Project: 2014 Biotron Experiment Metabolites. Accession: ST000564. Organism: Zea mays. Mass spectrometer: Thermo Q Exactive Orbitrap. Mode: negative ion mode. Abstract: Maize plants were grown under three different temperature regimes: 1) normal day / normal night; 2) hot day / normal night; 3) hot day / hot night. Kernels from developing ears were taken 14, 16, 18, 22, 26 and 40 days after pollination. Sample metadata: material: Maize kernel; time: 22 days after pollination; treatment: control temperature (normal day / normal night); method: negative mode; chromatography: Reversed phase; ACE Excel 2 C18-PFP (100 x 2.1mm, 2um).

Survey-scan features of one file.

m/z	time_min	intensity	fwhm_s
246.959	0.67	8.1e5	3
114.989	0.67	5.3e5	3
262.930	0.67	5.3e5	2
270.943	0.67	4.8e5	2
158.978	0.68	2.1e7	4
272.959	0.68	9.7e6	2
288.937	0.68	7.8e5	3
244.964	0.68	7.2e5	2
180.973	0.68	2.3e6	1
152.978	0.68	1.4e6	1
178.977	0.68	1.4e6	1
206.972	0.68	5.9e5	1
228.963	0.68	4.3e5	4
310.927	0.69	8.6e5	2
440.882	0.69	6.8e5	1
242.940	0.70	3.4e6	2
326.901	0.70	2.3e6	2
394.889	0.70	8.4e5	2
244.937	0.70	7.1e5	2
410.862	0.70	1.8e6	2
216.939	0.70	1.0e6	6
172.949	0.71	6.2e5	4
280.908	0.72	1.7e6	3
364.869	0.72	1.2e6	3
96.960	0.72	1.2e6	1
196.947	0.72	9.6e5	4
448.831	0.72	7.7e5	2
632.726	0.72	7.2e5	2
532.792	0.72	6.6e5	2
716.689	0.72	4.5e5	2
616.754	0.72	4.5e5	2
296.882	0.72	6.6e6	3
380.843	0.72	3.9e6	3
212.921	0.72	3.2e6	3
464.805	0.72	1.9e6	2
548.767	0.72	1.4e6	2
302.839	0.72	6.1e5	2
128.960	0.73	3.7e7	3
264.892	0.74	1.6e6	2
348.853	0.74	1.3e6	2
386.809	0.74	1.2e6	2
302.847	0.74	1.1e6	2
470.771	0.74	7.9e5	2
554.732	0.74	4.5e5	2
180.931	0.74	7.8e6	2
342.983	0.74	8.4e5	3
400.825	0.74	4.4e5	2
187.996	0.75	2.8e6	2
215.007	0.75	1.0e6	2
118.931	0.75	9.9e5	2
164.957	0.75	9.8e5	5
316.864	0.75	7.1e5	2
253.947	0.75	7.0e5	2
172.022	0.75	6.2e5	2
239.968	0.75	6.1e5	2
104.035	0.76	8.0e6	2
154.062	0.76	7.2e6	2
173.104	0.76	2.1e6	3
284.099	0.76	1.2e6	2
305.918	0.76	6.0e5	2
266.979	0.76	4.2e5	2
96.969	0.77	1.2e7	3
131.046	0.77	9.1e6	2
286.114	0.77	2.9e6	2
224.921	0.77	5.0e5	4
113.035	0.77	4.7e5	3
215.991	0.77	4.6e5	3
267.963	0.77	1.9e6	3
88.040	0.77	1.3e6	1
186.965	0.77	7.1e5	2
232.902	0.78	2.4e6	4
230.007	0.78	1.5e6	6
176.936	0.78	1.4e6	3
303.024	0.78	9.9e5	2
170.902	0.78	9.6e5	3
356.999	0.78	9.3e5	3
313.124	0.78	8.8e5	3
114.020	0.78	8.5e5	4
241.093	0.78	7.5e5	3
143.035	0.78	7.0e5	1
251.989	0.78	5.4e5	6
205.962	0.78	5.3e5	2
132.030	0.78	1.7e8	3
194.946	0.78	4.0e6	3
101.024	0.78	1.2e6	1
229.012	0.78	8.4e5	3
330.879	0.78	8.2e5	3
316.055	0.78	7.3e5	2
394.954	0.78	6.7e5	4
133.027	0.78	6.3e5	3
277.069	0.78	6.1e5	2
145.062	0.79	7.1e7	3
259.022	0.79	8.2e6	5
243.039	0.79	3.2e6	2
229.023	0.79	2.6e6	3
280.994	0.79	2.1e6	3
171.006	0.79	2.0e6	4
319.115	0.79	1.9e6	3
115.003	0.79	1.8e6	3
127.051	0.79	1.4e6	3
329.087	0.79	7.4e5	2
218.994	0.79	6.5e5	2
312.093	0.79	4.7e5	3
78.958	0.79	4.5e5	4
269.087	0.79	4.3e5	4
217.048	0.79	5.9e7	3
327.141	0.79	1.7e7	2
279.048	0.79	1.1e7	2
118.051	0.79	8.7e6	3
184.986	0.79	6.2e6	3
325.124	0.79	6.1e6	3
300.130	0.79	3.4e6	3
314.109	0.79	1.6e6	2
211.082	0.79	1.1e6	3
213.049	0.79	9.6e5	3
247.059	0.79	8.9e5	2
87.008	0.79	8.8e5	2
253.056	0.79	8.3e5	4
228.064	0.79	6.9e5	2
265.020	0.79	5.6e5	2
110.985	0.79	5.3e5	3
232.893	0.79	4.6e5	4
357.151	0.79	4.4e5	2
181.071	0.80	9.7e7	3
227.077	0.80	1.9e7	3
195.051	0.80	1.9e7	3
96.960	0.80	1.9e6	5
298.114	0.80	1.2e6	3
276.988	0.80	9.9e5	6
186.051	0.80	9.9e5	3
293.064	0.80	5.5e5	2
225.061	0.80	1.4e7	4
88.988	0.80	1.0e7	6
371.135	0.80	6.1e6	2
271.067	0.80	2.0e6	3
245.043	0.80	1.8e6	3
71.013	0.80	1.1e6	4
177.040	0.80	4.3e5	4
179.056	0.81	3.9e7	4
215.033	0.81	2.1e7	4
277.032	0.81	4.3e6	3
143.035	0.81	2.9e6	4
119.035	0.81	2.7e6	4
113.024	0.81	2.5e6	4
101.024	0.81	2.4e6	4
223.046	0.81	2.1e6	4
370.139	0.81	1.7e6	2
330.070	0.81	9.9e5	3
244.067	0.81	5.1e5	3
319.934	0.81	5.0e5	3
369.121	0.81	5.8e6	3
328.124	0.81	4.3e6	2
244.023	0.81	3.1e6	3
281.978	0.81	2.7e6	3
237.061	0.81	2.2e6	3
193.035	0.81	1.5e6	4
209.030	0.81	1.4e6	3
266.004	0.81	9.7e5	3
147.043	0.81	9.1e5	3
385.115	0.81	8.5e5	2
317.039	0.81	7.6e5	3
219.978	0.81	5.1e5	3
383.100	0.81	4.6e5	2
303.960	0.81	4.5e5	3
466.988	0.81	4.2e5	2
146.046	0.82	2.4e8	3
165.040	0.82	2.5e7	3
161.045	0.82	7.3e6	4
128.035	0.82	6.9e6	3
89.024	0.82	6.3e6	4
326.109	0.82	3.6e6	2
331.055	0.82	3.3e6	2
367.105	0.82	2.5e6	3
355.105	0.82	2.3e6	2
102.056	0.82	1.7e6	3
368.124	0.82	1.4e6	3
131.035	0.82	1.3e6	4
269.051	0.82	1.1e6	3
353.089	0.82	1.0e6	2
369.010	0.82	8.1e5	2
366.108	0.82	6.1e5	3
278.056	0.82	5.5e5	3
354.109	0.82	5.4e5	2
353.036	0.82	5.1e5	3
356.120	0.82	4.6e5	2
219.098	0.82	4.4e5	3
315.081	0.82	1.1e6	2
87.008	0.82	9.5e5	4
116.983	0.82	5.9e5	5
242.052	0.82	5.0e5	2
175.047	0.82	4.8e5	2
458.151	0.83	4.9e6	2
409.074	0.83	3.1e6	2
347.075	0.83	2.3e6	3
444.136	0.83	5.0e5	3
357.103	0.83	1.0e7	2
135.030	0.83	5.8e6	3
311.098	0.83	2.4e6	3
207.051	0.83	1.7e6	11
457.167	0.83	1.1e6	3
